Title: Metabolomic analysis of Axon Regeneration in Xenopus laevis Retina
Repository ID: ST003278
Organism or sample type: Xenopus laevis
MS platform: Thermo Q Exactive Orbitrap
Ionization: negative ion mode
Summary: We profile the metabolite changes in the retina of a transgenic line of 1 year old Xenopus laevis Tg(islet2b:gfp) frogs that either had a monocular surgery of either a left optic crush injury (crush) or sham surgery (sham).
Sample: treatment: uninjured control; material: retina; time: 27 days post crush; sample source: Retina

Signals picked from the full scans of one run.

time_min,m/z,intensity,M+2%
3.80,248.8871,8.8e3,-
3.80,160.8376,7.8e3,-
3.80,135.0037,7.4e3,-
3.80,180.8116,7.2e3,-
3.80,223.8492,7.1e3,-
3.80,384.9357,6.6e3,-
3.80,321.1029,6.3e3,-
3.80,197.8143,6.3e3,-
3.80,174.8642,6.2e3,-
3.80,194.9148,5.7e3,-
3.80,150.9407,5.2e3,-
3.80,238.9316,5.0e3,-
3.80,170.9435,4.9e3,-
3.80,408.1793,4.8e3,-
3.80,252.1087,4.6e3,-
3.80,326.8302,4.3e3,-
3.80,87.7111,4.1e3,-
3.80,131.0353,4.0e3,-
3.80,168.8748,3.8e3,-
3.80,215.7996,3.6e3,-
3.80,247.7897,3.5e3,-
3.80,94.9239,3.3e3,-
3.80,142.9089,3.1e3,-
3.80,154.9227,3.1e3,-
3.80,288.0879,2.8e3,-
3.80,173.8282,2.8e3,-
3.80,212.8205,2.7e3,-
3.80,148.9494,2.7e3,-
3.80,258.0557,2.7e3,-
3.80,87.7082,2.5e3,-
3.80,197.8166,2.4e3,-
3.80,258.8192,2.4e3,-
3.80,423.2229,2.4e3,-
3.80,337.9956,2.3e3,-
3.80,395.1757,2.2e3,-
3.82,181.8601,4.3e3,-
3.83,105.9592,1.1e4,-
3.83,195.8154,9.7e3,-
3.83,413.6502,3.4e3,-
3.83,125.8719,3.0e3,-
3.83,256.8221,2.6e3,-
3.83,189.8919,2.5e3,-
3.89,197.8034,1.3e4,-
3.89,156.0558,6.8e3,-
3.89,468.0777,2.6e3,-
3.90,196.8108,4.2e4,-
3.90,186.1030,3.3e4,-
3.90,168.9886,2.6e4,-
3.90,197.8026,1.6e4,-
3.90,142.8957,1.5e4,-
3.90,224.8032,1.4e4,-
3.90,195.8056,1.1e4,-
3.90,172.0921,8.0e3,-
3.90,107.9846,6.4e3,-
3.90,231.8181,3.4e3,-
3.90,456.6737,2.7e3,-
3.92,156.8766,2.9e3,-
3.96,68.9944,2.2e4,-
3.96,314.7291,4.9e3,-
3.96,109.9817,2.3e3,-
3.96,195.8181,2.2e3,-
3.96,315.7343,2.1e3,-
3.97,212.8343,2.4e3,-
3.99,159.8676,8.2e3,-
3.99,87.7114,2.5e3,-
3.99,233.8272,2.1e3,-
4.01,167.8359,1.1e4,-
4.01,172.0836,9.1e3,-
4.01,126.9039,2.5e3,-
4.02,452.6798,2.8e3,-
4.04,128.9586,4.1e4,-
4.04,107.9927,2.5e4,-
4.04,142.8957,1.7e4,-
4.04,134.8677,4.5e3,-
4.04,108.9008,3.7e3,-
4.04,160.8362,3.0e3,-
4.04,309.1016,2.6e3,-
4.04,120.9267,2.5e3,-
4.04,413.6501,2.3e3,-
4.04,173.8673,2.1e3,-
4.09,127.0002,4.3e3,-
4.09,332.9222,3.9e3,-
4.09,212.8205,2.4e3,-
4.11,128.9585,4.1e4,-
4.11,180.9724,3.6e4,-
4.11,189.9310,3.5e4,-
4.11,102.9556,2.4e4,-
4.11,248.9605,2.1e4,-
4.11,179.9021,2.1e4,-
4.11,221.8521,2.1e4,-
4.11,219.8550,2.1e4,-
4.11,159.8443,1.4e4,-
4.11,137.0082,1.3e4,-
4.11,316.9480,1.2e4,-
4.11,92.9268,1.2e4,-
4.11,204.9436,8.9e3,-
4.11,165.8358,8.0e3,-
4.11,118.0135,7.9e3,-
4.11,104.9527,7.8e3,-
4.11,130.9556,7.2e3,-
4.11,118.9296,6.9e3,-
4.11,159.8779,6.8e3,-
4.11,384.9356,6.6e3,-
4.11,129.9747,6.4e3,-
4.11,223.8492,6.1e3,-
4.11,196.9465,5.8e3,-
4.11,88.0027,5.8e3,-
4.11,170.9435,5.0e3,-
4.11,194.9148,4.7e3,-
4.11,148.9488,4.5e3,-
4.11,452.9231,4.4e3,-
4.11,87.7097,3.9e3,-
4.11,186.8830,3.2e3,-
4.13,138.8591,5.0e4,-
4.13,198.8079,4.9e4,-
4.13,196.8108,4.1e4,-
4.13,197.8026,1.9e4,-
4.13,186.1030,1.9e4,-
4.13,144.9908,1.7e4,-
4.13,135.9700,1.7e4,-
4.13,158.9777,1.6e4,-
4.13,259.8164,1.1e4,-
4.13,136.9088,7.4e3,-
4.13,188.8608,6.8e3,-
4.13,206.7888,2.9e3,-
4.15,224.8033,1.2e4,-
4.15,131.0352,2.5e3,-
4.16,87.7142,2.2e3,-
4.20,190.9279,4.0e4,-
4.20,189.9310,3.0e4,-
4.20,158.9777,1.6e4,-
4.20,87.7135,2.5e3,-
4.20,226.9657,2.4e3,-
4.22,138.8591,4.2e4,-
4.22,132.8694,5.9e3,-
4.22,132.8635,4.8e3,-
4.22,197.8152,3.7e3,-
4.22,789.4161,2.3e3,-
4.25,173.0842,5.2e3,-
4.27,135.9699,8.0e3,-
4.30,138.8591,4.6e4,-
4.30,161.8415,4.4e4,-
4.30,180.9723,4.4e4,-
4.30,170.8700,4.3e4,-
4.30,180.8989,3.8e4,35
4.30,248.9604,3.6e4,-
4.30,163.8386,3.1e4,-
4.30,179.9020,2.8e4,-
4.30,158.9777,1.9e4,19
4.30,171.8702,1.5e4,-
4.30,191.8545,1.4e4,-
4.30,316.9480,1.4e4,-
4.30,145.9407,1.0e4,-
4.30,126.8799,9.9e3,-
4.30,204.9436,9.7e3,-
4.30,181.8991,9.3e3,-
4.30,384.9356,8.4e3,-
4.30,136.9088,8.1e3,-
4.30,159.8778,7.4e3,-
4.30,128.8770,6.5e3,-
4.30,105.0181,6.4e3,-
4.30,264.9346,5.8e3,-
4.30,257.9190,5.4e3,-
4.30,135.9119,5.2e3,-
4.30,129.9747,5.1e3,-
4.30,188.8607,4.7e3,-
4.30,218.8168,4.5e3,-
4.30,332.9221,3.6e3,-
4.30,178.9036,3.5e3,-
4.30,195.8165,3.2e3,-
4.30,307.7726,2.8e3,-
4.30,250.8841,2.7e3,-
4.30,789.3961,2.7e3,-
4.30,400.9094,2.5e3,-
4.30,195.8180,2.4e3,-
4.30,334.8652,2.2e3,-
4.30,172.9934,2.1e3,-
4.30,249.8872,2.1e3,-
4.30,294.8802,2.1e3,-
4.32,146.9377,1.5e4,-
4.32,238.8580,3.7e3,-
4.32,300.0968,2.1e3,-
4.34,195.8057,5.5e3,-
4.34,325.8331,4.2e3,-
4.34,247.8901,3.7e3,-
4.34,335.8621,3.7e3,-
4.34,140.9118,2.3e3,-
4.36,199.8110,2.3e3,-
4.36,112.9869,2.1e3,-
4.37,218.0931,4.0e4,-
4.37,212.9787,3.7e4,-
4.37,197.8155,3.3e3,-
4.39,87.7172,2.1e3,-
4.41,87.7141,2.1e3,-
4.43,84.9499,2.7e4,-
4.43,138.8591,1.9e4,-
4.43,104.9527,4.5e3,-
4.43,240.8551,2.5e3,-
4.44,189.9310,4.9e4,-
4.44,174.9553,2.2e4,-
